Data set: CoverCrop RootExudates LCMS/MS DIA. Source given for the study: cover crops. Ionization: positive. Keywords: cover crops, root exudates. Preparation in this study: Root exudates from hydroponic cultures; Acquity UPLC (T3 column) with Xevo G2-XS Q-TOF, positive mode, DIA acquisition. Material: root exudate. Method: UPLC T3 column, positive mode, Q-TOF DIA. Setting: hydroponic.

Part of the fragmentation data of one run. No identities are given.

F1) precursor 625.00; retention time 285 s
112.1123|100 120.0811|20 123.0810|20 135.0815|24 156.0813|17 184.0732|28 184.1127|24 199.0998|28 200.0711|100 200.1434|19 214.1230|83 226.1594|28 296.2012|56 307.1521|17 335.2328|26 365.1932|29 475.2151|58 509.2925|19

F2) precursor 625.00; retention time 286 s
112.1124|100 120.0812|23 123.0820|26 135.0808|23 184.0740|25 200.0710|87 212.1410|16 214.1228|41 226.1584|23 296.2010|28 307.1523|18 317.1927|17 335.2327|28 365.1936|31 396.2281|20 475.2162|39 509.2923|23 523.2733|17

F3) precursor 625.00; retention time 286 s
91.0546|18 112.1124|100 120.0813|25 123.0817|26 135.0813|21 147.0883|17 184.0733|16 200.0711|59 212.1420|16 214.1234|20 307.1533|16 335.2333|23 365.1930|23 396.2267|24 475.2163|18 509.2930|33 523.2729|19 562.3943|20

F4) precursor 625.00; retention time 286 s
91.0544|16 112.1125|100 120.0812|24 123.0808|23 135.0806|21 147.0902|18 200.0713|31 212.1411|16 293.1378|15 307.1537|14 317.1934|15 365.1937|19 367.1660|16 396.2281|23 509.2925|45 523.2733|25 562.3938|22 567.2997|16

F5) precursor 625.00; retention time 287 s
91.0546|18 112.1125|100 115.0547|16 120.0807|24 123.0813|24 133.0868|17 135.0810|22 147.0900|19 200.0723|18 214.1218|16 317.1937|15 365.1939|18 367.1656|16 396.2281|18 509.2925|50 523.2734|32 539.3033|20 562.3933|28

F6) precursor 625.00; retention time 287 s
91.0546|19 112.1124|100 120.0814|18 123.0817|25 128.0639|14 133.0857|18 135.0815|22 212.1434|20 214.1231|16 307.1537|14 311.1826|15 362.1900|14 365.1949|16 509.2930|44 523.2734|39 539.3028|24 562.3956|40 567.2996|16

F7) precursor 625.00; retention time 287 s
91.0550|20 112.1123|100 120.0812|17 123.0819|26 133.0865|24 135.0814|24 212.1423|24 214.1235|23 311.1838|16 362.1923|18 365.1923|15 509.2927|42 523.2720|49 525.2834|17 539.3028|23 562.3932|57 563.3975|17 567.2972|17

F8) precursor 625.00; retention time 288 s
91.0544|19 112.1123|100 123.0810|22 130.1222|15 133.0866|32 135.0812|21 177.1100|18 212.1416|29 214.1230|23 362.1900|24 365.1942|19 509.2934|43 523.2722|53 524.2767|15 525.2855|18 562.3942|76 563.3971|23 569.3132|20

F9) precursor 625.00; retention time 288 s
89.0597|17 91.0546|20 112.1124|100 123.0819|23 130.1226|17 133.0866|45 135.0804|21 177.1119|23 212.1423|25 214.1228|22 362.1921|34 365.1933|23 509.2917|57 523.2722|59 525.2839|28 562.3934|86 563.3966|24 569.3142|22

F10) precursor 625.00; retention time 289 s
91.0545|23 112.1126|100 123.0822|24 130.1232|19 133.0876|43 135.0816|22 177.1129|20 212.1431|24 214.1235|22 312.1807|19 362.1916|31 365.1942|28 509.2927|68 523.2729|55 525.2853|28 562.3947|86 563.3977|25 569.3137|24

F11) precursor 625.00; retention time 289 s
91.0543|24 112.1124|100 115.0553|18 123.0813|27 128.0648|18 130.1234|17 133.0872|31 135.0806|22 214.1231|24 312.1805|22 337.1632|19 362.1915|21 365.1935|33 509.2928|70 523.2726|45 525.2818|20 562.3943|63 563.3969|19

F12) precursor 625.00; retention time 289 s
91.0541|21 105.0701|16 112.1124|100 115.0541|15 118.0653|20 123.0809|25 128.0658|18 135.0809|22 145.0750|25 214.1235|25 307.1537|17 312.1811|15 365.1941|35 450.2930|19 509.2937|77 510.2980|18 523.2729|37 562.3940|45

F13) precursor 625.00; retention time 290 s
91.0543|21 105.0702|16 112.1124|100 115.0544|17 118.0658|27 120.0816|16 123.0818|29 135.0812|22 145.0751|30 214.1229|30 227.1543|17 307.1523|15 365.1934|35 450.2916|26 509.2924|93 510.2961|22 523.2727|36 562.3936|34

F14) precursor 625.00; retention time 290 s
91.0545|19 105.0700|13 112.1122|78 118.0655|29 120.0810|14 123.0812|20 135.0809|20 145.0753|31 214.1230|38 227.1543|15 296.2013|17 307.1530|13 365.1931|32 450.2924|29 509.2928|100 510.2957|23 523.2723|27 562.3924|28

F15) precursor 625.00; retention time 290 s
91.0542|14 112.1123|60 118.0651|24 120.0816|11 123.0821|16 128.0639|10 135.0807|13 145.0755|26 214.1231|40 227.1547|15 296.2008|19 307.1529|12 365.1938|28 450.2933|25 509.2930|100 510.2964|25 523.2717|26 562.3923|27

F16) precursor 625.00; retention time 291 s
91.0544|15 112.1122|61 118.0655|21 120.0813|13 123.0815|16 135.0806|14 145.0758|26 214.1229|43 227.1541|14 296.2012|18 307.1520|12 365.1937|36 450.2934|19 491.1897|12 509.2926|100 510.2966|23 523.2728|35 562.3934|34

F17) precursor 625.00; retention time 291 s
91.0545|19 112.1125|76 118.0653|19 120.0814|19 123.0823|20 135.0810|18 145.0760|22 214.1229|41 265.1185|15 296.2011|19 307.1523|18 325.1632|15 365.1941|49 491.1893|23 509.2930|100 510.2965|22 523.2716|45 562.3933|46

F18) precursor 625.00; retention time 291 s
91.0545|23 105.0703|17 112.1125|100 120.0810|26 123.0820|27 135.0813|24 214.1231|31 265.1179|20 307.1520|23 325.1632|18 365.1939|62 491.1895|31 504.2701|22 509.2932|98 510.2957|24 523.2729|55 562.3939|60 563.3958|18

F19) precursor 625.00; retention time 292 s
91.0541|22 112.1124|100 120.0809|25 123.0811|21 135.0812|23 214.1595|20 265.1181|21 267.1579|21 307.1526|19 325.1635|17 365.1931|57 491.1901|25 504.2707|18 509.2931|96 510.2967|22 523.2725|53 562.3937|56 563.3967|17

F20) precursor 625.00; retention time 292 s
91.0544|16 105.0699|12 112.1124|83 120.0806|18 123.0822|21 135.0806|19 214.1584|19 265.1173|13 267.1582|19 307.1522|15 311.1829|13 365.1931|45 435.2560|12 504.2704|12 509.2929|100 510.2965|23 523.2720|42 562.3926|37

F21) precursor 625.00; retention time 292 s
77.0389|13 91.0549|15 112.1122|83 115.0545|12 120.0811|13 123.0814|17 135.0809|20 214.1583|15 267.1579|14 307.1523|15 311.1839|12 365.1933|51 366.1980|12 450.2915|12 509.2930|100 510.2971|23 523.2726|39 562.3931|19

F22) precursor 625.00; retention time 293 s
77.0389|13 91.0543|14 105.0335|12 105.0702|11 112.1124|90 115.0550|11 120.0806|11 123.0815|17 135.0805|21 198.1492|12 267.1584|11 307.1525|16 365.1934|56 366.1964|13 450.2923|16 509.2936|100 510.2968|21 523.2720|33

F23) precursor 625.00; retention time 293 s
77.0390|19 91.0543|14 100.1126|11 105.0338|16 112.1123|100 115.0545|12 123.0815|18 135.0812|24 198.1493|14 210.1478|11 307.1524|15 325.1637|13 365.1930|61 366.1980|13 450.2932|23 509.2930|89 510.2960|20 523.2720|34

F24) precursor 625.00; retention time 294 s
77.0388|19 91.0548|17 105.0338|20 112.1124|100 115.0538|13 123.0812|18 135.0809|25 151.1212|14 184.0731|14 233.2020|17 297.2179|15 307.1517|18 325.1632|17 365.1935|54 450.2934|31 509.2931|59 510.2964|14 523.2725|30

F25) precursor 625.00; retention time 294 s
77.0392|22 91.0549|16 105.0341|22 112.1125|100 123.0814|19 135.0808|23 151.1218|16 184.0735|27 233.2018|22 297.2178|20 307.1537|17 325.1629|17 365.1931|42 384.2048|15 450.2937|48 468.2374|15 509.2943|32 523.2727|25

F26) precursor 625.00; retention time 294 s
77.0392|20 91.0549|19 104.1080|22 112.1126|100 123.0817|21 135.0813|23 151.1223|22 184.0743|53 233.2019|29 297.2177|28 307.1519|20 325.1623|20 365.1938|36 384.2043|23 433.1834|22 450.2936|79 451.2965|20 468.2375|29

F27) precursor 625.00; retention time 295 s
91.0543|20 104.1074|40 112.1125|100 123.0812|27 133.0870|24 135.0819|27 151.1215|26 184.0738|98 206.1547|22 233.2019|35 297.2176|27 307.1533|21 365.1931|29 384.2057|30 433.1837|28 450.2931|91 451.2979|23 468.2366|53

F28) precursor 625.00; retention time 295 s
91.0549|18 104.1076|46 112.1125|76 123.0813|20 124.0772|18 133.0882|19 135.0817|21 151.1222|22 184.0736|100 206.1539|20 233.2017|31 311.1846|17 365.1930|21 384.2043|34 450.2936|62 468.2365|54 553.3193|18 569.3121|19

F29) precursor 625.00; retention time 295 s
104.1074|45 112.1125|72 123.0816|22 133.0868|30 135.0819|22 151.1223|27 184.0739|100 206.1542|22 233.2014|44 365.1947|21 381.1951|17 384.2044|52 445.2058|26 450.2922|39 468.2366|60 553.3190|24 569.3128|25 613.3392|23

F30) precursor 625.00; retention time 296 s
104.1073|31 112.1124|72 123.0808|19 133.0876|35 135.0805|18 151.1228|38 177.1120|18 184.0736|72 233.2019|56 365.1940|25 384.2041|55 445.2047|100 446.2081|21 450.2933|21 468.2368|38 553.3188|29 569.3134|28 613.3392|21
